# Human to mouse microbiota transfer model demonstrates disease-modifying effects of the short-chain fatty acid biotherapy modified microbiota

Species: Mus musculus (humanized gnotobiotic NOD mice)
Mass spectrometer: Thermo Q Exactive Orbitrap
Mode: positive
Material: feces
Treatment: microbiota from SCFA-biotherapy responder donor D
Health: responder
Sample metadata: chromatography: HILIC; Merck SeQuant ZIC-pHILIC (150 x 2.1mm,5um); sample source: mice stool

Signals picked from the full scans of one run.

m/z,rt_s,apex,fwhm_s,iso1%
319.1612,966,2.7e6,17,-
291.1687,966,1.5e6,23,-
343.1731,966,1.2e6,15,-
353.1318,966,1.0e6,20,-
228.0621,967,1.0e6,16,-
353.2074,968,1.9e6,15,16
257.1503,968,1.6e6,23,-
295.1657,968,1.4e6,15,-
283.1406,968,1.1e6,14,-
286.1765,969,1.4e6,14,-
417.1870,969,1.2e6,18,-
361.1557,969,1.2e6,45,-
427.2448,970,3.1e6,21,28
408.2332,970,1.3e6,17,-
192.0331,971,1.2e6,22,-
302.1717,972,1.3e6,15,-
261.1445,972,1.0e6,15,-
382.0834,973,1.2e6,34,-
291.1540,973,9.8e5,17,-
330.1599,974,1.6e6,39,-
98.0602,975,1.9e6,13,-
179.5959,975,1.1e6,17,26
329.1724,976,2.1e6,16,-
343.1600,976,1.7e6,18,24
304.1874,977,4.2e6,13,-
94.9298,977,3.3e6,20,-
232.1661,978,1.9e6,20,-
481.0562,978,1.4e6,12,-
389.1331,978,1.2e6,26,-
271.6424,978,1.2e6,14,-
326.0497,979,4.5e6,104,18
285.0215,979,3.0e6,15,-
289.1633,979,2.8e6,16,15
261.1565,979,2.7e6,15,-
300.9694,979,2.5e6,16,-
372.1173,979,2.0e6,17,-
318.9408,979,1.2e6,17,-
363.1173,979,1.1e6,18,-
172.0722,980,1.4e6,17,-
354.8992,980,1.3e6,17,-
